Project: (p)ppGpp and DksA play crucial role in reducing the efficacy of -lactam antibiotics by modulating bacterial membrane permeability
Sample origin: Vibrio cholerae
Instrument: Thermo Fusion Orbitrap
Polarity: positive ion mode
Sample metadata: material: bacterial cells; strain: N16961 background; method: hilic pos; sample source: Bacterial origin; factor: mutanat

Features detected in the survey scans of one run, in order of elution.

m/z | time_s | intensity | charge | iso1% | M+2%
248.9328 | 374 | 4.9e4 | - | - | -
186.0761 | 374 | 4.5e4 | - | - | -
640.0453 | 374 | 4.5e4 | - | - | -
231.0265 | 374 | 3.8e4 | - | - | -
227.1139 | 374 | 3.4e4 | - | - | -
97.0285 | 374 | 3.3e4 | - | - | -
248.0530 | 374 | 2.3e4 | - | - | -
336.1402 | 374 | 2.2e4 | - | - | -
478.9519 | 374 | 2.0e4 | - | - | -
257.0535 | 374 | 1.9e4 | - | - | -
232.9588 | 374 | 1.9e4 | - | - | -
253.0084 | 374 | 1.9e4 | - | - | -
149.0267 | 374 | 1.8e4 | - | - | -
345.0708 | 374 | 1.8e4 | - | - | -
112.8958 | 374 | 1.7e4 | - | - | -
616.0455 | 374 | 1.5e4 | - | - | -
230.9432 | 374 | 1.5e4 | - | - | -
593.0188 | 374 | 1.3e4 | - | - | -
476.9364 | 374 | 1.3e4 | - | - | -
222.1125 | 374 | 8.2e3 | - | - | -
306.9382 | 376 | 5.5e4 | - | - | -
284.0530 | 376 | 5.5e4 | - | - | -
302.0636 | 376 | 5.1e4 | - | - | -
213.0159 | 376 | 4.2e4 | - | - | -
387.0103 | 376 | 3.5e4 | - | - | -
87.0442 | 376 | 3.0e4 | - | - | -
195.0054 | 376 | 2.6e4 | - | - | -
290.9643 | 376 | 2.6e4 | - | - | -
198.0042 | 376 | 2.1e4 | - | - | -
86.0602 | 376 | 1.9e4 | - | - | -
417.2457 | 376 | 1.6e4 | - | - | -
377.9753 | 376 | 1.5e4 | - | - | -
444.0317 | 376 | 1.4e4 | - | - | -
308.0643 | 376 | 1.4e4 | - | - | -
109.0285 | 377 | 8.1e4 | - | - | -
244.1292 | 377 | 7.4e4 | - | - | -
606.0845 | 377 | 5.9e4 | - | - | -
148.0427 | 377 | 4.8e4 | - | - | -
350.1268 | 377 | 3.5e4 | - | - | -
360.0691 | 377 | 3.1e4 | - | - | -
346.0412 | 377 | 2.3e4 | - | - | -
566.9682 | 377 | 1.3e4 | - | - | -
611.9434 | 377 | 1.2e4 | - | - | -
101.0711 | 377 | 1.1e4 | - | - | -
81.0530 | 377 | 1.1e4 | - | - | -
246.0374 | 377 | 1.0e4 | - | - | -
116.0108 | 377 | 9.4e3 | - | - | -
248.0319 | 377 | 9.1e3 | - | - | -
112.0507 | 379 | 7.9e4 | - | - | -
258.1101 | 379 | 7.6e4 | - | - | -
273.0370 | 379 | 5.9e4 | - | - | -
226.1550 | 379 | 5.5e4 | - | - | -
223.0826 | 379 | 5.0e4 | - | - | -
175.1077 | 379 | 4.5e4 | - | - | -
227.1391 | 379 | 3.8e4 | - | - | -
473.2647 | 379 | 2.7e4 | - | - | -
329.0035 | 379 | 2.7e4 | - | - | -
237.0159 | 379 | 2.7e4 | - | - | -
145.1336 | 379 | 2.3e4 | - | - | -
219.0053 | 379 | 2.1e4 | - | - | -
403.2300 | 379 | 1.9e4 | - | - | -
386.0472 | 379 | 1.8e4 | - | - | -
301.1506 | 379 | 1.6e4 | - | - | -
662.0506 | 379 | 1.5e4 | - | - | -
428.0720 | 379 | 1.4e4 | - | - | -
396.9791 | 379 | 1.3e4 | - | - | -
529.0123 | 379 | 1.1e4 | - | - | -
408.0904 | 379 | 1.1e4 | - | - | -
365.0623 | 379 | 1.0e4 | - | - | -
203.0811 | 379 | 5.4e3 | - | - | -
293.0980 | 381 | 6.9e4 | - | - | -
291.9070 | 381 | 5.4e4 | - | - | -
579.1213 | 381 | 4.6e4 | - | - | -
476.9787 | 381 | 4.5e4 | - | - | -
146.9804 | 381 | 3.6e4 | - | - | -
268.0850 | 381 | 3.5e4 | - | - | -
539.1152 | 381 | 3.2e4 | - | - | -
252.0197 | 381 | 2.9e4 | - | - | -
152.0567 | 381 | 2.7e4 | - | - | -
230.1136 | 381 | 2.6e4 | - | - | -
624.0951 | 381 | 2.5e4 | - | - | -
556.3215 | 381 | 2.5e4 | 2 | 61 | -
193.9300 | 381 | 2.5e4 | - | - | -
457.9841 | 381 | 2.2e4 | - | - | -
260.1969 | 381 | 2.1e4 | - | - | -
603.9276 | 381 | 2.1e4 | 1 | 39 | -
393.0906 | 381 | 2.0e4 | - | - | -
651.1153 | 381 | 1.9e4 | - | - | -
87.0555 | 381 | 1.9e4 | - | - | -
415.9737 | 381 | 1.9e4 | - | - | -
297.2173 | 381 | 1.6e4 | - | - | -
348.8574 | 381 | 1.4e4 | - | - | -
460.2516 | 381 | 1.3e4 | - | - | -
510.9103 | 381 | 1.2e4 | - | - | -
434.9682 | 381 | 1.0e4 | - | - | -
355.9524 | 381 | 9.5e3 | - | - | -
561.9171 | 381 | 7.8e3 | - | - | -
351.0588 | 381 | 7.4e3 | - | - | -
332.9336 | 381 | 6.1e3 | - | - | -
521.0668 | 383 | 8.1e4 | - | - | -
283.0190 | 383 | 8.0e4 | - | - | -
291.9749 | 383 | 7.6e4 | - | - | -
168.0768 | 383 | 4.9e4 | - | - | -
559.0227 | 383 | 4.3e4 | - | - | -
498.0749 | 383 | 3.7e4 | - | - | -
552.0048 | 383 | 3.4e4 | - | - | -
389.9519 | 383 | 2.9e4 | - | - | -
596.9787 | 383 | 2.4e4 | - | - | -
412.9333 | 383 | 1.7e4 | - | - | -
113.0711 | 383 | 1.5e4 | - | - | -
200.0318 | 383 | 1.4e4 | - | - | -
259.0215 | 383 | 1.3e4 | - | - | -
503.0563 | 383 | 1.2e4 | - | - | -
115.0867 | 383 | 1.1e4 | - | - | -
229.0038 | 383 | 1.0e4 | - | - | -
607.9220 | 383 | 9.5e3 | - | - | -
210.9931 | 383 | 9.0e3 | - | - | -
389.2396 | 383 | 8.1e3 | - | - | -
276.0011 | 385 | 3.1e4 | - | - | -
260.0530 | 385 | 3.1e4 | - | - | -
291.0476 | 385 | 2.5e4 | - | - | -
214.0589 | 385 | 2.0e4 | - | - | -
487.9287 | 385 | 2.0e4 | - | - | -
623.8622 | 385 | 1.3e4 | - | - | -
471.9549 | 385 | 1.3e4 | - | - | -
427.9076 | 385 | 1.2e4 | - | - | -
373.9781 | 385 | 1.2e4 | - | - | -
525.8849 | 385 | 1.1e4 | - | - | -
355.9829 | 385 | 9.1e3 | - | - | -
211.9405 | 385 | 8.7e3 | - | - | -
175.9852 | 385 | 7.8e3 | - | - | -
395.0714 | 385 | 6.9e3 | - | - | -
336.9488 | 386 | 7.7e4 | - | - | -
434.9257 | 386 | 7.0e4 | - | - | -
291.1299 | 386 | 7.0e4 | - | - | -
253.9512 | 386 | 4.0e4 | - | - | -
234.9566 | 386 | 3.4e4 | - | - | -
418.9517 | 386 | 3.1e4 | - | - | -
320.9749 | 386 | 3.0e4 | - | - | -
110.0714 | 386 | 3.0e4 | - | - | -
484.2016 | 386 | 2.3e4 | - | - | -
588.9276 | 386 | 2.3e4 | - | - | -
375.2240 | 386 | 2.0e4 | - | - | -
250.8805 | 386 | 1.6e4 | - | - | -
156.9776 | 386 | 1.3e4 | - | - | -
581.0046 | 386 | 1.2e4 | - | - | -
668.8358 | 386 | 1.1e4 | - | - | -
548.8659 | 386 | 1.1e4 | - | - | -
274.1874 | 386 | 1.0e4 | - | - | -
212.9247 | 386 | 1.0e4 | - | - | -
338.9470 | 386 | 1.0e4 | - | - | -
229.9068 | 386 | 6.8e3 | - | - | -
370.8499 | 386 | 6.7e3 | - | - | -
115.0503 | 386 | 6.3e3 | - | - | -
237.9788 | 386 | 5.8e3 | - | - | -
429.1384 | 388 | 7.7e4 | - | - | -
386.8132 | 388 | 2.6e4 | - | - | -
472.8816 | 388 | 2.5e4 | - | - | -
288.8364 | 388 | 2.3e4 | - | - | -
570.8587 | 388 | 2.0e4 | - | - | -
413.1643 | 388 | 2.0e4 | - | - | -
456.9076 | 388 | 2.0e4 | - | - | -
441.1110 | 388 | 1.5e4 | - | - | -
554.8847 | 388 | 1.3e4 | - | - | -
522.7462 | 388 | 1.3e4 | - | - | -
417.1982 | 388 | 1.2e4 | - | - | -
424.7691 | 388 | 1.0e4 | - | - | -
436.9240 | 388 | 9.1e3 | - | - | -
560.7021 | 388 | 8.6e3 | - | - | -
251.2047 | 388 | 8.4e3 | - | - | -
706.7919 | 388 | 8.3e3 | - | - | -
608.8146 | 388 | 8.3e3 | - | - | -
218.9842 | 388 | 7.4e3 | - | - | -
275.9346 | 388 | 7.3e3 | - | - | -
174.9534 | 388 | 6.7e3 | - | - | -
611.1849 | 388 | 6.7e3 | - | - | -
255.2431 | 388 | 6.2e3 | - | - | -
440.9339 | 388 | 5.5e3 | - | - | -
309.2273 | 388 | 5.5e3 | - | - | -
474.8799 | 388 | 5.2e3 | - | - | -
111.0554 | 390 | 5.2e4 | - | - | -
180.0867 | 390 | 4.1e4 | - | - | -
246.0795 | 390 | 3.4e4 | - | - | -
506.7826 | 390 | 3.2e4 | - | - | -
408.8058 | 390 | 2.9e4 | - | - | -
465.0512 | 390 | 2.4e4 | - | - | -
272.8729 | 390 | 2.2e4 | - | - | -
490.8086 | 390 | 2.2e4 | - | - | -
525.2600 | 390 | 2.0e4 | - | - | -
130.0976 | 390 | 1.8e4 | - | - | -
357.2496 | 390 | 1.5e4 | - | - | -
259.2268 | 390 | 1.3e4 | - | - | -
512.7907 | 390 | 1.2e4 | - | - | -
592.8408 | 390 | 8.9e3 | - | - | -
362.7689 | 390 | 8.6e3 | - | - | -
370.8402 | 390 | 8.5e3 | - | - | -
778.6491 | 390 | 8.0e3 | - | - | -
800.6300 | 390 | 7.6e3 | - | - | -
337.3143 | 390 | 6.7e3 | - | - | -
404.0258 | 390 | 5.9e3 | - | - | -
